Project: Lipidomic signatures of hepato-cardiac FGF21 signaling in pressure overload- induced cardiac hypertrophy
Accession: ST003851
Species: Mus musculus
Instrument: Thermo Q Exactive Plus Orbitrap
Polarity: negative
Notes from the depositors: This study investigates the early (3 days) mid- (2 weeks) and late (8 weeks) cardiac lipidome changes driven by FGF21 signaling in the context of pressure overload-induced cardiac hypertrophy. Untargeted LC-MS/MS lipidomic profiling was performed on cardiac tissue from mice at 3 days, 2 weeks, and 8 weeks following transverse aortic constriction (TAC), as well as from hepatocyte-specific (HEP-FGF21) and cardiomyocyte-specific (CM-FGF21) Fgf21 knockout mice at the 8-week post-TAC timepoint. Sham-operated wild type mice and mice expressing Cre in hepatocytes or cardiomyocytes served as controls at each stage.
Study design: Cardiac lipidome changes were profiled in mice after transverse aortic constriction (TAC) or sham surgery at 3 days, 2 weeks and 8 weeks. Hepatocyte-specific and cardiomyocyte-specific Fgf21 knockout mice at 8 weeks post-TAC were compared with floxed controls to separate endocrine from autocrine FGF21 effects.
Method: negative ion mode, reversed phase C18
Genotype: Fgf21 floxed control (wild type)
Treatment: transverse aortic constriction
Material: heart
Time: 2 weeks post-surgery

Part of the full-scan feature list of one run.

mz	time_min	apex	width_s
463.226	9.61	6.9e4	9
252.991	9.61	6.9e4	30
565.012	9.61	6.7e4	21
491.017	9.61	6.5e4	5
463.023	9.62	9.1e4	14
204.989	9.62	6.6e4	35
906.623	9.64	1.2e5	8
212.910	9.64	1.1e5	5
778.561	9.65	2.7e5	13
789.614	9.65	1.3e5	7
367.004	9.65	9.8e4	11
529.031	9.65	9.7e4	28
692.515	9.65	9.5e4	7
205.009	9.65	8.5e4	28
513.019	9.65	7.8e4	7
687.030	9.65	7.3e4	4
655.041	9.65	6.6e4	5
437.023	9.66	1.1e5	34
897.459	9.66	9.0e4	8
230.988	9.66	7.8e4	6
607.059	9.66	7.0e4	21
819.577	9.67	2.5e5	6
212.997	9.67	9.9e4	10
519.027	9.67	8.8e4	33
543.047	9.67	8.5e4	43
541.031	9.67	7.8e4	63
784.551	9.67	7.4e4	11
297.163	9.67	7.4e4	10
183.006	9.67	7.0e4	32
295.001	9.67	6.6e4	12
319.039	9.67	6.6e4	5
335.014	9.68	9.2e4	18
315.008	9.68	6.9e4	29
838.597	9.69	1.8e5	10
746.514	9.69	1.2e5	19
847.583	9.69	1.1e5	17
865.607	9.69	1.0e5	12
308.998	9.69	8.7e4	33
601.031	9.69	7.7e4	42
515.052	9.69	6.9e4	30
439.002	9.69	6.7e4	8
726.547	9.71	2.5e5	7
778.618	9.71	1.5e5	9
371.015	9.71	8.5e4	34
575.053	9.71	7.9e4	31
385.012	9.71	7.4e4	34
461.044	9.71	6.6e4	26
980.524	9.72	2.3e5	18
162.892	9.72	1.7e5	24
201.940	9.72	1.1e5	21
337.030	9.72	1.0e5	28
216.992	9.72	8.5e4	12
281.006	9.72	7.7e4	23
255.026	9.72	6.9e4	24
215.013	9.72	6.7e4	33
158.892	9.72	6.6e4	20
792.578	9.73	1.4e5	13
945.572	9.73	1.3e5	18
447.028	9.73	1.2e5	5
156.894	9.73	1.1e5	18
369.000	9.73	1.0e5	38
583.040	9.73	8.8e4	32
198.941	9.73	7.9e4	17
391.002	9.73	7.9e4	13
625.050	9.73	7.7e4	35
348.994	9.73	6.7e4	5
377.025	9.73	6.6e4	20
771.576	9.74	2.3e5	11
159.893	9.74	1.0e5	20
451.039	9.74	1.0e5	34
161.893	9.74	9.8e4	9
267.006	9.74	8.8e4	37
479.034	9.74	8.5e4	38
485.025	9.74	8.1e4	55
768.547	9.75	1.6e5	9
247.000	9.75	1.1e5	29
152.996	9.75	1.1e5	13
413.006	9.75	1.0e5	9
401.043	9.75	7.8e4	21
633.038	9.75	7.0e4	47
433.049	9.75	6.9e4	27
605.044	9.75	6.7e4	26
305.023	9.76	1.1e5	22
821.568	9.76	9.5e4	13
363.010	9.76	7.9e4	31
657.057	9.76	7.2e4	32
898.581	9.77	1.5e5	19
405.017	9.77	1.3e5	19
511.040	9.77	8.2e4	31
884.544	9.77	7.3e4	8
204.940	9.78	1.1e5	25
160.891	9.78	1.1e5	26
194.988	9.78	7.4e4	31
780.547	9.78	6.7e4	11
820.564	9.79	1.7e5	13
383.016	9.79	1.1e5	34
287.013	9.79	6.9e4	26
164.996	9.79	6.9e4	28
475.022	9.79	6.9e4	7
224.995	9.80	7.4e4	30
491.034	9.80	6.6e4	34
944.570	9.81	2.2e5	17
273.017	9.81	1.2e5	30
333.019	9.81	1.2e5	32
800.561	9.81	8.8e4	9
533.043	9.81	7.7e4	33
451.003	9.81	7.4e4	33
427.021	9.81	7.2e4	32
178.977	9.81	7.0e4	20
597.056	9.81	7.0e4	50
212.997	9.82	1.1e5	5
369.036	9.82	9.9e4	32
230.988	9.82	8.7e4	7
899.583	9.82	8.4e4	20
816.450	9.82	8.4e4	23
164.894	9.82	7.3e4	23
336.994	9.82	7.2e4	26
395.016	9.82	6.9e4	29
531.027	9.82	6.7e4	34
190.887	9.82	6.6e4	16
978.524	9.83	2.6e5	17
173.925	9.83	1.3e5	16
853.644	9.83	8.9e4	13
499.021	9.83	7.4e4	34
223.019	9.83	7.3e4	27
686.514	9.83	6.9e4	10
209.004	9.84	1.2e5	26
187.977	9.84	9.8e4	17
365.025	9.84	9.5e4	28
579.028	9.84	9.3e4	22
445.012	9.84	8.5e4	20
865.453	9.86	1.7e5	11
373.011	9.86	1.3e5	31
212.997	9.86	1.1e5	9
180.988	9.86	1.1e5	33
202.939	9.86	7.7e4	35
389.006	9.86	7.6e4	32
417.017	9.86	7.4e4	60
593.044	9.86	7.0e4	30
549.018	9.86	6.8e4	15
786.545	9.86	6.8e4	9
194.923	9.86	6.7e4	22
671.035	9.86	6.7e4	9
794.572	9.87	1.5e5	11
245.004	9.87	1.0e5	12
230.988	9.87	7.5e4	5
173.002	9.87	6.9e4	58
241.010	9.88	1.6e5	27
353.025	9.88	9.7e4	33
340.860	9.88	8.4e4	11
220.887	9.88	8.0e4	23
565.049	9.88	7.8e4	28
859.619	9.88	7.6e4	12
804.557	9.89	3.2e5	12
342.856	9.89	1.6e5	9
754.540	9.89	9.2e4	11
206.972	9.89	8.9e4	22
403.022	9.89	7.8e4	67
391.002	9.89	7.4e4	20
814.562	9.89	7.1e4	25
307.002	9.89	6.7e4	42
323.014	9.91	1.4e5	28
226.994	9.91	1.2e5	29
276.992	9.91	9.0e4	27
397.031	9.91	7.5e4	31
295.001	9.91	7.3e4	15
453.019	9.91	7.2e4	28
341.858	9.92	1.4e5	8
152.996	9.92	1.1e5	17
301.012	9.92	7.7e4	33
289.012	9.92	7.6e4	42
805.560	9.93	1.9e5	10
233.004	9.93	1.5e5	30
200.997	9.93	1.1e5	30
186.998	9.93	9.4e4	29
162.998	9.93	7.4e4	65
199.002	9.93	7.0e4	26
332.999	9.93	6.9e4	62
291.007	9.94	1.4e5	30
477.018	9.94	7.1e4	14
244.985	9.94	6.7e4	10
176.997	9.96	9.7e4	28
230.988	9.96	9.0e4	5
319.003	9.96	8.9e4	28
303.008	9.96	7.5e4	29
331.003	9.96	7.0e4	34
429.037	9.96	6.8e4	55
351.046	9.96	6.6e4	3
238.995	9.96	6.6e4	29
341.004	9.97	1.2e5	25
423.008	9.97	7.7e4	16
695.505	9.97	7.2e4	13
248.999	9.97	7.2e4	29
557.026	9.97	7.0e4	52
355.020	9.98	1.5e5	29
221.004	9.98	7.3e4	38
154.991	9.98	7.0e4	40
212.910	9.99	1.2e5	8
483.009	9.99	8.0e4	38
751.549	10.00	1.8e5	11
608.527	10.00	1.2e5	10
393.020	10.00	6.8e4	15
274.996	10.00	6.6e4	54
431.016	10.01	8.8e4	60
477.038	10.01	7.9e4	31
266.990	10.01	7.1e4	17
187.106	10.02	9.1e4	21
561.037	10.02	8.9e4	76
182.986	10.02	7.3e4	34
299.016	10.02	7.2e4	12
603.048	10.02	6.6e4	42
413.026	10.03	9.3e4	29
235.003	10.03	8.1e4	10
673.052	10.03	7.5e4	24
331.023	10.03	7.0e4	28
712.529	10.04	9.2e4	18
731.037	10.04	6.5e4	4
885.440	10.05	8.4e4	6
816.634	10.05	8.4e4	17
449.007	10.06	8.5e4	25
791.619	10.07	2.0e5	13
481.013	10.07	7.6e4	25
595.023	10.09	8.8e4	30
675.047	10.09	7.3e4	61
835.531	10.10	1.5e5	21
230.988	10.10	8.2e4	12
563.016	10.10	7.9e4	42
735.048	10.10	7.4e4	16
625.033	10.10	6.8e4	15
763.570	10.11	2.3e5	16
815.630	10.11	1.7e5	13
527.035	10.11	1.0e5	22
363.029	10.11	1.0e5	7
906.432	10.11	6.9e4	11
202.856	10.11	6.6e4	7
911.432	10.12	1.1e5	12
780.556	10.12	8.5e4	8
721.034	10.12	7.7e4	13
513.019	10.13	1.0e5	27
667.042	10.13	6.6e4	5
723.049	10.13	6.6e4	23
865.474	10.14	2.3e5	13
912.431	10.14	1.8e5	10
553.013	10.14	8.8e4	10
559.041	10.14	7.6e4	58
221.118	10.14	6.7e4	17
349.014	10.15	1.1e5	24
411.010	10.15	7.0e4	13
834.529	10.16	2.6e5	22
765.846	10.16	1.4e5	7
909.431	10.16	1.3e5	13
399.010	10.16	1.0e5	9
591.048	10.16	7.1e4	23
810.566	10.17	1.6e5	10
793.580	10.17	1.2e5	3
152.996	10.17	9.6e4	4
913.435	10.17	8.5e4	10
334.998	10.17	8.3e4	13
953.473	10.17	7.2e4	7
591.028	10.17	6.7e4	49
914.471	10.18	3.2e5	20
767.244	10.18	9.9e4	9
577.032	10.18	8.7e4	6
509.044	10.18	8.2e4	37
421.013	10.18	8.2e4	73
908.431	10.18	7.6e4	9
248.999	10.18	7.3e4	30
767.234	10.20	1.1e5	13
784.551	10.20	8.4e4	9
327.234	10.20	7.8e4	9
693.039	10.20	7.8e4	12
220.984	10.20	7.3e4	28
842.465	10.21	1.9e5	7
381.020	10.21	1.0e5	18
489.038	10.21	7.7e4	3
543.029	10.21	6.8e4	35
623.054	10.21	6.7e4	58
363.010	10.22	7.7e4	20
267.010	10.23	7.8e4	13
575.035	10.23	7.4e4	50
198.864	10.25	1.1e5	22
545.026	10.25	9.5e4	79
843.468	10.25	7.4e4	16
266.990	10.25	7.2e4	16
593.026	10.25	6.9e4	9
258.901	10.26	3.1e5	20
201.858	10.27	2.1e5	12
874.471	10.27	1.0e5	11
515.015	10.27	8.6e4	21
157.900	10.27	8.1e4	18
190.993	10.27	7.0e4	29
615.046	10.27	6.6e4	21
351.009	10.28	1.3e5	27
339.009	10.28	1.0e5	23
527.035	10.28	7.7e4	49
245.004	10.28	7.4e4	8
391.002	10.28	6.8e4	19
286.996	10.28	6.7e4	15
629.025	10.28	6.6e4	33
940.487	10.29	8.8e4	10
321.018	10.29	8.4e4	24
259.901	10.29	7.5e4	13
303.008	10.29	7.1e4	20
337.030	10.31	1.0e5	20
222.884	10.31	9.7e4	19
385.011	10.31	7.4e4	172
860.544	10.31	7.3e4	9
905.441	10.31	6.9e4	7
212.910	10.32	2.4e5	11
405.017	10.32	1.2e5	17
353.025	10.32	7.9e4	19
451.003	10.32	6.8e4	28
820.586	10.33	1.8e5	9
840.614	10.33	1.6e5	13
226.994	10.33	1.4e5	18
770.572	10.33	1.3e5	13
245.004	10.33	8.5e4	11
625.050	10.33	6.8e4	27
818.573	10.35	1.8e5	9
273.017	10.35	1.1e5	19
365.025	10.35	9.0e4	21
308.998	10.35	8.7e4	19
215.845	10.35	8.6e4	9
230.988	10.35	7.8e4	6
547.022	10.35	7.7e4	26
281.006	10.35	7.0e4	23
697.050	10.35	7.0e4	21
341.004	10.36	1.3e5	22
222.999	10.36	1.0e5	22
206.988	10.36	9.9e4	18
373.011	10.37	1.2e5	23
695.505	10.37	1.1e5	14
212.997	10.37	1.1e5	20
197.002	10.37	9.1e4	27
771.576	10.37	6.9e4	10
505.012	10.37	6.8e4	31
335.014	10.37	6.5e4	21
355.020	10.38	1.5e5	20
953.486	10.38	9.8e4	7
841.617	10.38	8.5e4	14
257.005	10.38	7.7e4	22
358.996	10.38	6.9e4	27
868.609	10.39	2.7e5	12
341.858	10.39	1.3e5	9
835.607	10.39	1.0e5	13
209.004	10.39	9.9e4	22
455.014	10.39	9.4e4	21
173.925	10.39	9.3e4	11
397.031	10.39	7.6e4	20
206.972	10.39	7.0e4	17
342.856	10.40	2.5e5	10
154.991	10.40	7.8e4	18
176.997	10.40	7.2e4	24
413.006	10.40	7.1e4	17
726.546	10.42	1.3e5	10
283.001	10.42	1.1e5	20
230.988	10.42	7.5e4	12
331.003	10.42	7.1e4	19
315.008	10.42	6.8e4	32
377.025	10.42	6.6e4	22
477.018	10.42	6.6e4	33
187.977	10.43	9.8e4	9
219.004	10.43	7.2e4	21
834.603	10.44	1.7e5	13
241.010	10.44	1.4e5	20
423.008	10.44	7.7e4	37
194.988	10.44	7.2e4	24
387.027	10.45	1.1e5	24
369.036	10.45	7.7e4	19
255.006	10.45	7.0e4	59
259.001	10.46	1.6e5	22
1029.539	10.46	1.1e5	8
221.004	10.46	7.0e4	23
205.009	10.46	7.0e4	27
320.998	10.46	6.9e4	72
238.995	10.46	6.8e4	29
994.587	10.46	6.7e4	8
881.440	10.46	6.5e4	5
890.471	10.49	1.7e5	11
220.887	10.49	1.1e5	24
323.014	10.50	1.3e5	23
152.996	10.50	1.3e5	19
401.006	10.50	1.0e5	8
841.645	10.50	8.2e4	14
245.004	10.50	7.4e4	11
681.039	10.50	7.4e4	8
712.530	10.51	3.5e5	11
820.602	10.51	2.2e5	15
317.007	10.51	8.3e4	15
810.528	10.52	1.1e5	12
565.013	10.52	7.4e4	15
883.618	10.53	2.0e5	11
156.980	10.53	2.0e5	67
641.045	10.53	8.0e4	44
212.997	10.53	7.9e4	6
503.016	10.53	7.2e4	9
582.530	10.54	1.5e5	61
766.589	10.54	1.5e5	16
541.051	10.54	7.1e4	6
1486.086	10.57	3.5e5	8
